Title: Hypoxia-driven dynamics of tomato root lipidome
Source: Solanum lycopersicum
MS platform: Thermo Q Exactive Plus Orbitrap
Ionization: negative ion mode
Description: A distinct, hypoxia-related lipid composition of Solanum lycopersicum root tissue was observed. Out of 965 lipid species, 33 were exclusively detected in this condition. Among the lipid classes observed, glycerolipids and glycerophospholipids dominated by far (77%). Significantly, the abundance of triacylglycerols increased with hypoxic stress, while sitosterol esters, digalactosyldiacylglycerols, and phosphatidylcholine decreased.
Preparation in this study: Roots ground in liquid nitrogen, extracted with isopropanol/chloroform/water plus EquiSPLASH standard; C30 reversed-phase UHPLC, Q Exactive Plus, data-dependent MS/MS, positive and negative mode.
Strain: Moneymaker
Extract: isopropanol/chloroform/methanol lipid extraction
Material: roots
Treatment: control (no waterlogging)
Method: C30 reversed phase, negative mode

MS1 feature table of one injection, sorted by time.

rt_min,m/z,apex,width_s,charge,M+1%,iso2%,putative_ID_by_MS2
0.26,112.9842,7.3e6,8,-,-,-,
0.43,100.9322,3.7e6,8,-,-,-,
0.45,112.9842,7.5e6,16,-,-,-,
0.48,134.8934,1.3e6,24,-,-,-,
0.55,133.9224,5.8e5,16,-,-,-,
0.70,144.9223,1.8e7,14,-,-,-,
0.70,100.9322,3.8e6,17,-,-,-,
0.70,190.9277,6.6e5,6,-,-,-,
0.72,114.9327,5.7e5,31,-,-,-,
0.82,134.8934,2.3e7,4,-,-,-,
0.82,136.8905,7.3e6,6,-,-,-,
0.82,100.9322,5.9e6,4,-,-,-,
0.82,135.8936,2.7e6,6,-,-,-,
0.82,163.8964,1.3e6,5,-,-,-,
0.82,132.8990,1.2e6,6,-,-,-,
0.82,133.9224,1.1e6,12,-,-,-,
0.88,112.9843,7.4e7,12,1,2,1,
0.88,102.9554,1.7e7,9,1,2,41,
0.88,108.9006,6.8e6,9,-,-,-,
0.88,180.9723,6.4e6,11,1,4,-,
0.88,118.9295,5.0e6,11,-,-,-,
0.88,110.8976,4.4e6,9,-,-,-,
0.88,238.9316,3.4e6,9,-,-,-,
0.88,170.9434,3.2e6,9,-,-,-,
0.88,152.8827,2.9e6,8,-,-,-,
0.88,150.8856,2.8e6,8,-,-,-,
0.88,254.9057,2.8e6,9,-,-,-,
0.88,264.9347,2.4e6,11,-,-,-,
0.88,228.9027,2.3e6,9,-,-,-,
0.88,196.9464,1.8e6,11,-,-,-,
0.88,244.8768,1.8e6,9,-,-,-,
0.88,120.9264,1.6e6,11,-,-,-,
0.88,268.8011,1.6e6,6,-,-,-,
0.88,210.8419,1.5e6,8,-,-,-,
0.88,226.8160,1.5e6,8,-,-,-,
0.88,322.8933,1.5e6,9,-,-,-,
0.88,220.8708,1.4e6,8,-,-,-,
0.88,306.9194,1.4e6,9,-,-,-,
0.88,286.7722,1.4e6,8,-,-,-,
0.88,230.8997,1.4e6,8,-,-,-,
0.88,218.8737,1.3e6,6,-,-,-,
0.88,160.9145,1.3e6,9,-,-,-,
0.88,296.8904,1.3e6,8,-,-,-,
0.88,246.8739,1.3e6,9,-,-,-,
0.88,304.8328,1.2e6,11,-,-,-,
0.88,286.8617,1.2e6,8,-,-,-,
0.88,168.8568,1.1e6,6,-,-,-,
0.88,172.9405,1.1e6,9,-,-,-,
0.88,236.8450,1.1e6,8,-,-,-,
0.88,234.8479,1.1e6,6,-,-,-,
0.88,208.8448,1.1e6,6,-,-,-,
0.88,266.8041,1.1e6,6,-,-,-,
0.88,294.8039,1.1e6,6,-,-,-,
0.88,224.8189,1.1e6,6,-,-,-,
0.88,166.8597,1.1e6,6,-,-,-,
0.88,282.7780,1.1e6,6,-,-,-,
0.88,256.9030,9.8e5,9,-,-,-,
0.88,154.8797,9.6e5,6,-,-,-,
0.88,162.9115,9.4e5,8,-,-,-,
0.88,186.9175,8.8e5,11,-,-,-,
0.88,300.7491,8.8e5,6,-,-,-,
0.88,292.8070,8.8e5,8,-,-,-,
0.88,298.8875,8.4e5,8,-,-,-,
0.88,316.9481,8.4e5,11,-,-,-,
0.88,332.9222,8.1e5,11,-,-,-,
0.88,338.8672,7.6e5,9,-,-,-,
0.88,119.9457,7.5e5,8,-,-,-,
0.88,342.7339,7.1e5,6,-,-,-,
0.88,296.8010,6.9e5,6,-,-,-,
0.88,328.8385,6.8e5,8,-,-,-,
0.88,380.8521,6.4e5,8,-,-,-,
0.88,390.8810,6.3e5,9,-,-,-,
0.88,344.7308,5.8e5,6,-,-,-,
0.88,262.8482,5.7e5,6,-,-,-,
0.90,251.0409,7.1e6,11,1,8,-,
0.90,219.0143,5.2e6,13,1,8,-,
0.90,248.9605,3.6e6,11,1,6,-,
0.90,342.0880,3.1e6,11,1,15,-,
0.90,325.0932,2.7e6,9,1,16,-,
0.90,205.0349,2.4e6,11,1,10,-,
0.90,129.0181,1.9e6,13,-,-,-,
0.90,407.1564,1.6e6,11,1,19,-,C17H27O11-
0.90,312.8646,1.5e6,9,-,-,-,
0.90,173.0083,1.5e6,13,-,-,-,
0.90,302.8357,1.2e6,8,-,-,-,
0.90,481.1121,1.1e6,9,1,18,34,
0.90,240.9287,1.1e6,9,-,-,-,
0.90,314.8618,1.0e6,9,-,-,-,
0.90,288.8588,9.7e5,6,-,-,-,
0.90,270.8799,9.4e5,9,-,-,-,
0.90,491.1410,9.1e5,13,1,25,-,
0.90,278.8298,8.7e5,6,-,-,-,
0.90,212.8390,8.1e5,6,-,-,-,
0.90,447.1877,7.9e5,13,1,32,-,
0.90,328.1191,7.8e5,11,1,24,-,
0.90,142.9975,7.8e5,13,-,-,-,
0.90,355.1030,7.5e5,8,-,-,-,
0.90,372.8202,6.9e5,6,-,-,-,
0.90,260.8511,6.3e5,9,-,-,-,
0.90,113.0233,6.3e5,16,-,-,-,
0.90,361.0699,6.0e5,8,-,-,-,
0.90,324.8905,5.8e5,9,-,-,-,
0.90,320.8069,5.6e5,8,-,-,-,
0.93,332.0593,4.3e6,9,1,11,36,
0.93,397.1273,1.2e6,9,1,19,31,
0.95,128.9584,1.5e7,13,1,2,8,
0.95,241.0120,9.8e6,13,1,7,33,
0.95,233.0665,2.2e6,14,-,-,-,
0.95,191.0191,9.2e5,14,-,-,-,
0.95,437.1583,9.1e5,11,-,-,-,
0.95,280.9086,7.5e5,11,-,-,-,
0.95,250.8333,6.0e5,8,-,-,-,
0.98,269.0436,1.2e7,11,1,11,33,
0.98,279.0723,8.6e6,13,1,11,-,
0.98,173.0811,3.6e6,8,1,8,-,
0.98,154.9177,3.5e6,8,-,-,-,
0.98,208.9854,2.4e6,11,-,-,-,
0.98,151.0390,1.5e6,8,-,-,-,
0.98,156.9149,1.3e6,8,-,-,-,
0.98,177.0186,1.3e6,8,-,-,-,
0.98,134.0460,1.3e6,13,-,-,-,
0.98,170.8918,1.0e6,8,-,-,-,
0.98,240.0280,9.9e5,11,-,-,-,
0.98,210.9825,8.8e5,9,-,-,-,
0.98,186.9288,8.7e5,9,-,-,-,
0.98,319.0285,8.3e5,8,-,-,-,
0.98,261.1345,7.5e5,13,-,-,-,
0.98,157.0497,7.5e5,13,-,-,-,
0.98,167.0341,7.5e5,8,-,-,-,
0.98,239.1055,7.4e5,6,-,-,-,
0.98,312.1244,7.3e5,14,1,30,-,
0.98,186.1129,7.2e5,14,-,-,-,
0.98,147.0652,6.9e5,11,-,-,-,
0.98,181.0499,6.7e5,9,-,-,-,
0.98,268.0596,6.7e5,8,-,-,-,
0.98,327.1218,6.6e5,9,-,-,-,
0.98,201.0763,6.1e5,9,-,-,-,
1.01,137.0233,1.8e7,8,1,7,-,
1.01,187.0969,7.4e6,9,1,9,-,
1.01,171.1018,5.2e6,8,1,10,-,
1.01,164.9466,4.3e6,8,-,-,-,
1.01,129.0545,2.3e6,13,-,-,-,
1.01,199.0970,2.0e6,8,1,13,-,
1.01,394.1874,1.7e6,9,1,26,-,C20H28NO7-
1.01,201.1127,1.6e6,10,1,13,-,
1.01,145.0497,1.4e6,9,-,-,-,
1.01,131.0702,1.4e6,10,-,-,-,
1.01,227.0923,1.3e6,8,-,-,-,
1.01,171.0655,1.3e6,8,-,-,-,
1.01,203.1284,1.3e6,8,-,-,-,
1.01,159.0653,1.2e6,11,-,-,-,
1.01,189.1126,1.1e6,8,-,-,-,
1.01,180.9208,1.1e6,8,-,-,-,
1.01,216.9091,9.7e5,8,-,-,-,
1.01,215.0922,9.7e5,8,-,-,-,
1.01,217.1078,9.5e5,9,-,-,-,
1.01,243.1238,8.8e5,9,-,-,-,
1.01,285.1346,8.8e5,9,-,-,-,
1.01,227.0711,7.4e5,8,-,-,-,
1.01,257.1396,7.2e5,11,-,-,-,
1.01,175.0968,7.1e5,8,-,-,-,
1.01,315.1451,6.8e5,10,-,-,-,
1.01,197.0813,6.8e5,11,-,-,-,
1.01,117.0544,6.8e5,9,-,-,-,
1.01,149.0234,6.6e5,9,-,-,-,
1.01,257.1033,6.4e5,9,-,-,-,
1.01,229.1079,6.3e5,11,-,-,-,
1.01,239.0925,6.2e5,9,-,-,-,
1.01,343.1402,6.1e5,9,-,-,-,
1.01,163.0239,5.8e5,13,-,-,-,
1.01,225.1129,5.8e5,8,-,-,-,
1.01,241.1083,5.8e5,8,-,-,-,
1.01,245.1395,5.8e5,11,-,-,-,
1.01,177.0550,5.6e5,10,-,-,-,
1.03,121.0282,1.6e7,8,1,7,-,
1.03,315.1275,8.3e6,9,1,14,7,
1.03,185.0812,7.0e6,10,1,9,-,
1.03,197.8074,5.4e6,5,-,-,-,
1.03,211.0972,3.4e6,10,1,10,-,
1.03,145.0859,2.2e6,8,-,-,-,
1.03,144.0444,1.9e6,8,-,-,-,
1.03,138.0185,1.8e6,8,-,-,-,
1.03,194.9270,1.5e6,6,-,-,-,
1.03,215.1285,1.5e6,10,1,11,-,
1.03,481.2296,1.5e6,8,-,-,-,C21H37O12-
1.03,242.1761,1.2e6,8,-,-,-,
1.03,255.1239,1.0e6,10,-,-,-,
1.03,269.1396,1.0e6,16,-,-,-,
1.03,347.0598,9.1e5,9,-,-,-,
1.03,297.1709,7.7e5,13,-,-,-,
1.03,213.1128,7.5e5,10,-,-,-,
1.03,327.2178,7.5e5,16,-,-,-,
1.03,157.0860,7.0e5,10,-,-,-,
1.03,231.1600,6.8e5,8,-,-,-,
1.03,165.0548,6.3e5,10,-,-,-,
1.03,317.1607,6.1e5,14,-,-,-,
1.06,134.8935,6.1e6,11,-,-,-,
1.06,159.1017,2.2e6,9,-,-,-,
1.06,169.0861,1.5e6,11,-,-,-,
1.06,329.2336,1.3e6,9,1,19,-,
1.06,483.2454,1.3e6,8,1,23,-,
1.06,219.1751,9.9e5,9,-,-,-,
1.06,115.0751,7.5e5,14,-,-,-,
1.06,235.1702,6.7e5,9,-,-,-,C15H23O2-
1.06,135.8936,6.7e5,9,-,-,-,
1.09,221.0816,6.5e6,9,1,12,-,
1.09,173.1175,3.3e6,13,1,10,-,
1.09,241.1444,1.1e6,17,-,-,-,
1.09,287.1503,1.0e6,14,-,-,-,
1.09,229.1443,8.4e5,13,1,17,-,
1.09,295.1552,8.3e5,14,-,-,-,C16H23O5-
1.11,325.2022,1.9e6,13,1,23,-,
1.11,227.1286,1.3e6,13,-,-,-,C12H19O4-
1.11,199.0759,1.2e6,8,-,-,-,
1.14,193.0863,2.0e6,8,1,12,-,
1.14,253.1445,2.0e6,11,1,14,-,C14H21O4-
1.14,243.1601,6.0e5,14,-,-,-,
1.17,223.1336,1.3e7,8,1,14,-,
1.17,407.1688,7.1e6,8,1,23,2,
1.17,587.3591,4.4e6,5,1,38,-,
1.17,236.1052,3.7e6,8,1,11,-,
1.17,309.1709,2.9e6,8,1,15,-,
1.17,221.1542,2.3e6,8,1,15,-,
1.17,209.1178,2.0e6,8,1,13,-,C12H17O3-
1.17,393.1016,1.2e6,8,1,24,-,
1.17,561.3435,1.1e6,6,1,30,-,C32H49O8-
1.17,141.0909,8.4e5,11,-,-,-,
1.19,293.1760,7.6e7,8,1,18,2,C17H25O4-
1.19,267.1603,7.6e6,14,1,16,2,C15H23O4-
1.19,387.2866,4.4e6,6,1,23,-,
1.19,251.1652,3.5e6,10,1,18,-,
1.19,187.1332,2.6e6,11,1,10,-,
1.19,329.1608,2.5e6,10,1,17,-,
1.19,339.1813,2.3e6,8,1,21,-,
1.19,309.2073,2.0e6,8,1,19,-,
1.19,453.1588,1.4e6,8,1,27,-,
1.19,220.1463,1.3e6,8,-,-,-,
1.19,329.1524,1.3e6,6,1,25,36,
1.19,331.1764,1.0e6,10,1,13,-,
1.19,681.2978,9.4e5,10,1,31,-,
1.19,223.1699,9.0e5,10,1,14,-,
1.19,438.0988,8.0e5,11,1,24,-,
1.19,195.1383,7.3e5,10,-,-,-,
1.19,313.1658,7.3e5,14,1,20,-,
1.22,265.1479,1.2e8,6,1,13,4,
1.22,116.9058,1.5e7,8,-,-,-,
1.22,118.9028,1.4e7,8,1,1,37,
1.22,239.1287,7.4e6,8,1,13,2,
1.22,559.3310,3.3e6,6,1,32,-,
1.22,197.8073,2.4e6,6,-,-,-,
1.22,195.8102,2.0e6,10,-,-,-,
1.22,311.2230,1.6e6,21,1,25,-,C18H31O4-
1.22,199.8044,1.2e6,5,-,-,-,
1.22,163.8393,6.8e5,8,-,-,-,
1.22,194.0815,6.2e5,13,-,-,-,
1.22,165.8364,6.0e5,8,-,-,-,
1.25,277.1843,3.0e6,8,1,15,4,
1.25,297.1531,1.3e6,8,1,16,-,
1.27,179.1069,3.5e7,16,1,13,1,
1.27,225.1129,1.6e6,18,1,15,-,
1.27,174.9552,1.1e6,110,-,-,-,
1.30,301.1657,5.7e5,19,-,-,-,
1.38,508.1799,3.2e6,24,1,23,4,
1.38,394.1870,2.6e6,26,1,21,-,
1.38,554.1699,1.2e6,24,1,33,8,
1.40,440.1926,4.2e6,26,1,23,4,C21H30NO9-
1.40,660.3427,6.7e5,16,1,38,10,
1.51,359.2077,9.9e5,24,-,-,-,
1.51,237.1494,6.3e5,18,1,17,-,
1.54,257.0487,1.0e6,16,1,11,-,
1.62,133.9223,9.4e5,29,-,-,-,
1.64,144.9223,2.1e7,120,-,-,-,
1.64,216.8533,1.2e6,53,-,-,-,
1.64,142.9278,1.1e6,258,-,-,-,
1.67,134.8934,3.5e6,34,-,-,-,
1.67,117.9177,1.0e6,43,-,-,-,
1.70,353.2005,1.1e6,29,1,18,-,
1.70,421.2268,7.2e5,13,1,28,-,
1.72,562.3151,8.0e5,19,1,30,6,LPC 18:3; C26H48NO7P [M+HCOO]-
1.75,116.9196,4.0e6,330,1,8,-,
1.75,192.9281,3.1e6,405,-,-,-,
1.75,113.9249,1.8e6,41,-,-,-,
1.75,156.9800,1.3e6,27,1,5,12,
1.75,194.9236,1.3e6,397,-,-,-,
1.75,114.9327,8.6e5,88,-,-,-,
1.75,146.9222,5.8e5,205,-,-,-,
1.78,115.9193,3.5e7,330,1,0,6,
1.78,158.9745,2.7e7,26,-,-,-,
1.78,116.9271,1.6e7,161,1,0,3,
1.78,132.9222,1.1e7,444,-,-,-,
1.78,100.9322,8.8e6,61,-,-,-,
1.78,193.9260,5.1e6,409,-,-,-,
1.78,145.9225,2.4e6,321,-,-,-,
1.78,309.1743,2.0e6,16,1,15,2,
1.78,233.1544,1.9e6,21,1,17,-,
1.78,149.9358,1.7e6,107,1,4,-,
1.78,160.9728,8.2e5,26,-,-,-,
1.78,415.3180,6.1e5,21,1,23,-,
1.80,159.9746,2.9e6,24,1,9,-,
1.80,311.1689,2.3e6,30,1,20,-,
1.80,133.9224,1.2e6,25,1,11,-,
1.83,101.9323,1.0e6,113,1,7,-,
1.83,474.2627,6.1e5,24,1,39,-,
1.88,291.2002,1.9e6,22,1,15,9,
1.91,293.1794,2.4e7,11,1,14,4,
1.91,291.1604,9.7e5,22,-,-,-,
1.94,325.1844,1.6e6,35,-,-,-,
1.94,221.1543,9.5e5,19,1,14,-,
1.94,159.9778,8.2e5,37,-,-,-,
1.99,112.9842,1.7e7,27,-,-,-,
2.04,134.8934,3.4e6,14,-,-,-,
2.26,564.3307,3.0e6,27,1,29,6,LPC 18:2; C26H50NO7P [M+HCOO]-
2.26,134.8934,2.6e6,16,-,-,-,
2.26,305.2158,8.3e5,43,1,18,5,
2.33,100.9322,6.1e6,10,-,-,-,
2.36,476.2783,3.5e6,24,1,25,5,C23H44NO7P [M-H]-
2.36,133.9223,9.6e5,38,-,-,-,
2.44,134.8936,1.2e6,10,-,-,-,
2.44,173.9253,5.9e5,124,-,-,-,
2.47,100.9322,5.7e6,11,-,-,-,
2.47,189.9204,1.2e6,323,-,-,-,
2.49,571.2890,6.3e5,18,1,27,5,LPI 16:0; C25H49O12P [M-H]-
2.68,100.9322,5.2e6,10,-,-,-,
2.71,134.8934,1.9e6,14,-,-,-,
2.81,134.8936,1.3e6,11,-,-,-,
2.84,339.2000,1.0e6,35,1,20,5,
2.84,337.2057,7.8e5,18,1,17,-,
3.00,100.9322,5.4e6,18,-,-,-,
3.03,113.9249,1.2e6,11,-,-,-,
3.05,540.3307,5.1e6,22,1,28,5,
3.19,112.9842,1.4e7,70,-,-,-,
3.19,452.2784,6.0e6,22,1,24,4,LPE 16:0; C21H44NO7P [M-H]-
3.21,381.2318,6.0e5,13,1,20,5,
3.24,100.9322,5.7e6,13,-,-,-,
3.24,113.9249,1.3e6,40,-,-,-,
3.24,133.9223,8.9e5,49,-,-,-,
3.32,573.3903,4.0e6,24,1,32,5,
3.43,485.3378,7.6e6,19,1,26,5,
3.43,554.3463,1.8e6,21,1,25,-,
3.51,341.8573,5.9e5,19,-,-,-,
3.53,321.2105,5.0e6,11,1,16,4,
3.56,524.2993,5.8e5,14,1,25,-,C24H47NO9P-
3.61,112.9842,2.1e7,62,-,-,-,
3.61,187.0968,4.2e6,8,1,10,-,
3.61,173.0810,1.9e6,8,1,10,-,
3.61,145.0495,1.4e6,10,1,6,-,
3.61,197.8072,1.4e6,8,-,-,-,
3.61,195.8102,1.1e6,8,-,-,-,
3.61,159.0652,1.0e6,10,-,-,-,
3.61,131.0337,9.5e5,8,-,-,-,
3.61,136.8904,8.2e5,38,-,-,-,
3.61,117.0179,7.6e5,8,-,-,-,
3.61,219.1638,7.3e5,17,-,-,-,
3.61,199.8042,6.5e5,8,-,-,-,
3.61,186.1127,6.1e5,14,-,-,-,
3.61,219.1661,5.9e5,17,-,-,-,
3.61,137.0232,5.7e5,6,-,-,-,
3.64,219.1749,1.2e8,17,1,16,1,
3.64,265.1810,3.9e6,17,1,17,2,C16H25O3-
3.64,134.8934,2.9e6,27,-,-,-,
3.66,219.0691,6.2e5,16,1,17,-,
3.85,466.2939,1.1e6,32,1,27,-,LPE 17:0; C22H46NO7P [M-H]-
3.88,303.8985,6.6e5,201,-,-,-,
3.90,199.8504,7.6e5,201,-,-,-,
4.11,100.9322,5.8e6,29,-,-,-,
4.11,134.8934,1.8e6,14,-,-,-,
4.14,258.9008,2.2e6,356,-,-,-,
4.14,200.8582,1.3e6,306,-,-,-,
4.14,133.9223,8.3e5,14,-,-,-,
4.17,144.9223,1.7e7,22,-,-,-,
4.19,101.9323,7.7e5,76,-,-,-,
4.27,149.9358,1.3e6,290,-,-,-,
4.33,144.9223,1.6e7,102,-,-,-,
4.35,100.9322,5.5e6,43,-,-,-,
4.35,271.2281,6.7e5,29,1,17,-,C16H31O3-
4.40,134.8934,2.2e6,21,-,-,-,
4.56,114.9327,5.6e5,13,-,-,-,
4.59,101.9323,6.9e5,18,-,-,-,
4.62,133.9224,8.2e5,33,-,-,-,
4.64,145.9301,7.6e5,330,-,-,-,
4.70,134.8934,2.3e6,25,-,-,-,
4.86,212.9103,1.8e6,208,-,-,-,
5.07,134.8934,1.8e6,35,-,-,-,
5.20,118.9228,8.9e5,35,-,-,-,
5.23,100.9322,5.6e6,25,-,-,-,
5.23,133.9224,8.2e5,21,-,-,-,
5.25,116.9271,1.1e7,119,-,-,-,
5.25,114.9327,5.7e5,65,-,-,-,
5.28,113.9249,1.3e6,62,-,-,-,
5.31,118.9230,8.2e5,27,-,-,-,
5.52,156.9800,1.2e6,40,1,4,11,
5.52,160.9728,6.9e5,29,-,-,-,
5.52,265.1446,6.5e5,11,1,15,-,
5.54,379.1584,9.1e5,21,1,18,-,
5.57,424.1562,1.1e6,21,1,28,4,
5.62,134.8934,1.9e6,30,-,-,-,
5.62,133.9224,8.0e5,22,-,-,-,
5.78,133.9223,8.7e5,11,-,-,-,
5.78,101.9323,7.3e5,31,-,-,-,
5.81,100.9322,5.7e6,40,-,-,-,
